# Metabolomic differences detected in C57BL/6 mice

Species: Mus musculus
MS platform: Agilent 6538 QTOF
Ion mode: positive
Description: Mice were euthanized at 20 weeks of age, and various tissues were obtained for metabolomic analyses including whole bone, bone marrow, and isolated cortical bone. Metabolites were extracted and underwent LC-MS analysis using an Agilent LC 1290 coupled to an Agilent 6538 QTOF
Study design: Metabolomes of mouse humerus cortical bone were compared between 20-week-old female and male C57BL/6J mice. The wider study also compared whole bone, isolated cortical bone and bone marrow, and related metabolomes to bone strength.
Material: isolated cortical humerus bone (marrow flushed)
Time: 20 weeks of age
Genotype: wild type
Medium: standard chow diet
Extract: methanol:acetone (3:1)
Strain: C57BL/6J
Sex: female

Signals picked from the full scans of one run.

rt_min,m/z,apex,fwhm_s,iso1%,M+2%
2.89,804.917,2.1e3,18,-,-
2.89,599.259,1.9e3,11,-,-
2.89,968.661,1.8e3,15,-,-
2.89,371.977,1.7e3,12,-,-
2.89,573.940,1.7e3,7,-,-
2.89,312.359,1.6e3,41,-,-
2.89,350.178,1.5e3,12,-,-
2.89,487.315,1.4e3,12,-,-
2.89,462.339,1.3e3,22,-,-
2.89,231.243,1.2e3,15,-,-
2.91,347.138,6.0e3,12,-,-
2.91,670.608,4.7e3,16,55,-
2.91,359.150,4.7e3,16,-,-
2.91,464.990,4.1e3,16,-,-
2.91,123.939,3.9e3,23,-,-
2.91,560.497,3.5e3,19,42,-
2.91,437.969,3.1e3,20,-,-
2.91,617.953,2.8e3,15,-,-
2.91,668.592,2.4e3,18,-,-
2.91,290.043,2.3e3,10,-,-
2.91,389.243,1.9e3,23,-,-
2.91,515.361,1.7e3,15,-,-
2.91,675.905,1.7e3,8,-,-
2.91,726.905,1.5e3,27,-,-
2.94,344.164,7.1e3,19,26,-
2.94,144.977,3.7e3,71,-,-
2.94,525.205,3.2e3,18,-,-
2.94,560.489,3.1e3,16,47,-
2.94,277.118,2.6e3,14,-,-
2.94,249.025,2.4e3,31,-,-
2.94,240.230,2.2e3,14,-,-
2.94,663.324,1.9e3,12,-,-
2.94,619.303,1.9e3,5,-,-
2.94,126.973,1.7e3,29,-,-
2.94,259.108,1.5e3,25,-,-
2.94,303.135,1.5e3,12,-,-
2.94,1042.859,1.4e3,11,-,-
2.94,879.866,1.4e3,7,-,-
2.96,526.330,2.2e3,20,-,-
2.96,121.964,1.9e3,27,-,-
2.96,233.906,1.8e3,20,-,-
2.98,157.136,6.2e3,8,-,-
2.98,576.376,6.1e3,14,83,-
2.98,369.980,4.4e3,20,-,-
2.98,266.068,3.9e3,19,-,-
2.98,455.047,3.1e3,38,-,-
2.98,333.112,2.5e3,12,-,-
2.98,231.249,1.9e3,25,-,-
2.98,940.887,1.5e3,10,-,-
2.98,743.899,1.5e3,11,-,-
2.98,588.335,1.5e3,15,88,-
3.01,147.087,7.2e3,68,-,-
3.01,243.019,4.8e3,19,-,-
3.01,221.035,4.4e3,20,-,-
3.01,693.321,3.1e3,16,44,-
3.01,773.402,3.1e3,5,-,-
3.01,433.070,2.6e3,11,-,-
3.01,209.036,2.4e3,42,-,-
3.01,278.225,2.1e3,19,-,-
3.01,304.298,2.0e3,23,-,-
3.01,398.193,1.8e3,12,-,-
3.01,311.008,1.7e3,12,-,-
3.01,400.334,1.6e3,45,-,-
3.01,263.019,1.4e3,11,-,-
3.01,370.382,1.3e3,19,-,-
3.01,686.580,1.3e3,11,-,-
3.03,379.188,7.1e3,15,-,-
3.03,320.090,5.4e3,14,-,-
3.03,221.040,4.7e3,14,-,-
3.03,583.973,4.4e3,16,-,-
3.03,104.958,4.4e3,42,-,-
3.03,559.312,4.0e3,18,83,-
3.03,110.093,3.3e3,56,-,-
3.03,153.116,2.7e3,34,-,-
3.03,549.347,2.6e3,25,-,-
3.03,571.360,2.5e3,20,-,-
3.03,509.276,2.2e3,12,-,-
3.03,533.326,1.6e3,18,-,-
3.03,399.305,1.6e3,18,-,-
3.03,301.895,1.2e3,35,-,-
3.05,617.340,6.1e3,25,37,-
3.05,1065.643,5.0e3,23,74,31
3.05,562.360,4.9e3,29,-,-
3.05,553.807,3.5e3,12,-,-
3.05,282.277,3.3e3,44,-,-
3.05,112.046,3.1e3,35,-,-
3.05,285.006,2.9e3,12,-,-
3.05,993.564,2.4e3,14,79,-
3.05,1081.617,2.0e3,37,-,-
3.05,489.298,1.9e3,7,-,-
3.05,189.134,1.6e3,29,-,-
3.05,295.147,1.5e3,22,-,-
3.07,507.128,6.8e3,8,-,-
3.07,1017.643,5.6e3,18,54,22
3.07,425.131,5.5e3,10,-,-
3.07,176.150,5.4e3,35,-,-
3.07,575.216,5.2e3,7,-,-
3.07,198.125,4.5e3,60,-,-
3.07,387.133,3.4e3,10,-,-
3.07,525.827,2.5e3,18,-,-
3.07,643.288,2.3e3,14,-,-
3.07,625.333,2.0e3,14,-,-
3.07,787.928,1.8e3,11,-,-
3.07,570.355,1.4e3,10,-,-
3.07,199.125,1.2e3,15,-,-
3.10,639.360,4.4e3,23,-,-
3.10,493.113,3.7e3,16,-,-
3.10,119.123,3.2e3,48,-,-
3.10,570.862,3.1e3,19,-,-
3.10,561.197,2.6e3,15,-,-
3.10,263.200,2.6e3,46,-,-
3.10,324.234,2.5e3,15,-,-
3.10,478.313,2.4e3,19,-,-
3.10,479.097,2.3e3,8,-,-
3.10,618.351,2.3e3,19,-,-
3.10,168.097,1.8e3,15,-,-
3.10,212.997,1.6e3,12,-,-
3.10,519.340,1.3e3,16,-,-
3.12,564.349,5.9e3,18,-,-
3.12,459.270,3.8e3,12,-,-
3.12,536.286,2.5e3,12,-,-
3.12,216.140,2.4e3,23,-,-
3.12,503.235,2.4e3,10,-,-
3.12,411.115,2.2e3,11,-,-
3.12,1033.615,2.0e3,15,57,-
3.14,504.328,7.9e3,14,39,-
3.14,521.823,5.3e3,19,-,-
3.14,651.855,3.6e3,27,-,-
3.14,531.857,2.9e3,12,-,-
3.14,354.990,2.5e3,42,-,-
3.14,132.099,1.7e3,30,-,-
3.14,845.887,1.7e3,16,-,-
3.14,231.117,1.5e3,11,-,-
3.14,250.196,1.4e3,10,-,-
3.16,252.987,4.3e3,11,-,-
3.16,641.930,2.4e3,33,-,-
3.16,600.860,2.2e3,11,-,-
3.16,330.148,1.8e3,16,-,-
3.16,268.958,1.4e3,22,-,-
3.16,249.151,1.3e3,7,-,-
3.19,160.127,7.1e3,29,-,-
3.19,598.391,6.4e3,14,82,-
3.19,313.116,2.7e3,16,-,-
3.19,600.963,2.0e3,19,-,-
3.19,777.906,1.7e3,15,-,-
3.19,838.824,1.7e3,14,-,-
3.19,1062.673,1.5e3,15,-,-
3.19,184.108,1.5e3,11,-,-
3.19,328.910,1.3e3,11,-,-
3.19,913.878,1.3e3,7,-,-
3.19,182.113,1.2e3,8,-,-
3.21,581.321,6.0e3,18,69,-
3.21,103.092,4.6e3,15,-,-
3.21,447.894,4.4e3,10,-,-
3.21,104.954,3.5e3,14,-,-
3.21,126.969,1.7e3,14,-,-
3.21,786.816,1.4e3,8,-,-
3.23,541.833,7.2e3,19,-,-
3.23,521.252,6.8e3,7,-,-
3.23,531.288,4.7e3,10,-,-
3.23,149.110,3.4e3,35,-,-
3.23,625.854,2.8e3,8,-,-
3.23,197.060,2.3e3,18,-,-
3.23,128.104,2.3e3,19,-,-
3.23,310.303,2.0e3,31,-,-
3.23,736.840,1.6e3,10,-,-
3.23,373.239,1.6e3,19,-,-
3.23,511.814,1.2e3,10,-,-
3.25,106.955,3.0e3,29,-,-
3.25,575.816,2.8e3,7,-,-
3.25,564.853,2.7e3,15,-,-
3.25,556.298,2.5e3,8,-,-
3.25,256.957,2.2e3,38,-,-
3.25,161.101,2.0e3,29,-,-
3.25,465.200,1.9e3,10,-,-
3.25,118.968,1.9e3,14,-,-
3.25,872.807,1.9e3,11,-,-
3.28,584.377,5.1e3,19,83,-
3.28,639.861,4.3e3,20,-,-
3.28,592.366,2.3e3,20,104,-
3.28,709.912,2.2e3,15,-,-
3.28,163.125,2.2e3,18,-,-
3.28,610.352,2.2e3,16,-,-
3.28,647.343,2.2e3,11,75,-
3.28,577.863,2.0e3,10,-,-
3.28,422.975,1.3e3,7,-,-
3.30,423.211,5.2e3,15,-,-
3.30,595.850,5.2e3,18,-,-
3.30,420.212,4.1e3,12,45,-
3.30,270.975,2.4e3,29,-,-
3.30,421.896,1.9e3,19,-,-
3.30,161.106,1.9e3,16,-,-
3.30,737.340,1.8e3,12,-,-
3.30,560.497,1.6e3,8,-,-
3.30,640.363,1.5e3,15,-,-
3.30,558.951,1.5e3,16,-,-
3.30,464.885,1.5e3,23,-,-
3.30,1195.754,1.2e3,16,-,-
3.32,671.337,7.6e3,31,42,-
3.32,151.126,5.4e3,110,-,-
